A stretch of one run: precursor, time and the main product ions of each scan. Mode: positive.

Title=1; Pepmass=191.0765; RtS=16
# m/z,Rel. Int.
122.9222,999
123.9339,128
125.8523,76
126.0503,83
147.0041,76
167.0172,101
174.0091,146
175.0023,83
191.0780,964

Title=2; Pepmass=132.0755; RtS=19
# m/z,Rel. Int.
86.0939,521
87.0245,19
87.0549,8
87.0971,18
90.0526,130
91.0557,6
114.0626,10
132.0755,999

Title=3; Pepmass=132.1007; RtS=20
# m/z,Rel. Int.
86.0939,994
87.0246,12
87.0967,37
90.0522,33
132.1006,999

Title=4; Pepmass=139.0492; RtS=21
# m/z,Rel. Int.
93.0413,7
95.0571,32
97.0365,6
98.9741,9
111.0328,6
120.0342,7
120.9122,7
121.0382,183
122.0468,13
137.0464,10
139.0492,999

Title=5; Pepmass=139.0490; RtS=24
# m/z,Rel. Int.
93.0069,10
93.0432,7
95.0582,19
97.0429,10
120.0384,9
121.0379,198
121.0605,17
122.0398,12
137.0477,8
139.0490,999

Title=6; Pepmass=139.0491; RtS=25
# m/z,Rel. Int.
95.0571,28
112.0393,8
119.0312,14
120.0369,6
121.0377,189
122.0397,6
139.0495,999

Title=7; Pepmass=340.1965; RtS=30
# m/z,Rel. Int.
86.0939,140
112.0446,20
115.0055,19
130.0474,38
132.1004,999
133.1046,108
134.0356,19
138.0537,22
140.9329,31
154.9859,19
159.0279,127
160.0307,26
163.0542,20
199.1006,21
203.0941,22
209.1055,24
214.0083,29
227.1030,21
239.9689,31
240.0245,20
261.2718,30
285.1035,22
292.2570,21
321.2331,21
325.1645,21
337.1662,40
338.0543,23
340.1974,22

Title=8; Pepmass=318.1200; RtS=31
# m/z,Rel. Int.
90.0487,55
116.0680,47
124.0545,90
125.0490,51
129.1039,44
132.1018,67
136.0744,218
137.0443,999
138.0485,173
143.0298,58
147.0440,44
147.1114,111
154.9860,51
165.0553,125
166.0589,89
171.1116,67
182.0815,733
186.1176,75
188.0372,70
189.1177,72
189.9105,44
190.0677,86
208.0161,51
227.0931,47
262.0751,48
279.0654,65
310.1007,45
316.1379,469

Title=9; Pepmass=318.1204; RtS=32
# m/z,Rel. Int.
84.0436,65
112.0821,79
116.0718,97
119.0834,65
132.0996,207
136.0726,292
137.0457,999
138.0438,265
142.0441,65
142.0880,99
143.1159,229
147.0775,121
154.0833,90
165.0543,395
167.0613,92
181.0935,101
182.0795,460
183.0805,251
183.1085,72
189.1253,193
202.0782,101
217.1178,110
243.1518,79
259.1396,70
272.1481,88
273.8371,67
300.1602,85
316.1364,667

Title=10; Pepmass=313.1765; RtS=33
# m/z,Rel. Int.
87.0237,44
97.0958,60
121.1004,44
123.0412,68
132.1009,454
136.0743,350
137.0779,33
137.1332,67
143.1035,33
147.0435,60
149.1320,41
161.0677,33
163.1442,38
165.0529,320
176.0914,33
182.0806,999
183.0837,137
200.0940,36
213.0783,35
247.2437,73
250.0979,34
265.2523,135
276.0928,179
277.0896,46
279.1053,41
294.1016,326
296.1115,102
311.2956,129

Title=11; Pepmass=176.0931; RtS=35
# m/z,Rel. Int.
84.0414,157
84.0764,24
85.0251,85
101.0183,24
102.0527,83
104.0691,23
113.0692,98
116.0666,38
116.9843,28
118.0844,137
119.0895,40
129.1029,291
130.0481,318
130.0853,353
131.0326,32
132.0983,28
134.0444,21
134.9613,19
136.1513,36
147.0250,26
157.0617,23
158.0356,45
158.0878,72
159.0011,35
159.0773,230
160.0795,36
167.0233,26
176.0924,999

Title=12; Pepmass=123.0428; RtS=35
# m/z,Rel. Int.
81.9914,62
95.0461,245
105.0451,70
123.0425,999

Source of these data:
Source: Mus musculus
Instrument: maXis
Run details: genotype: Iga knockout; time: 11 months; treatment: high-fat diet; method: reverse phase C18, ESI positive, maXis Impact HD; extract: ethanol-water (9:1); antibiotics: none; strain: C57Bl/6; health: NASH, HCC, no IgA; material: feces
Dataset: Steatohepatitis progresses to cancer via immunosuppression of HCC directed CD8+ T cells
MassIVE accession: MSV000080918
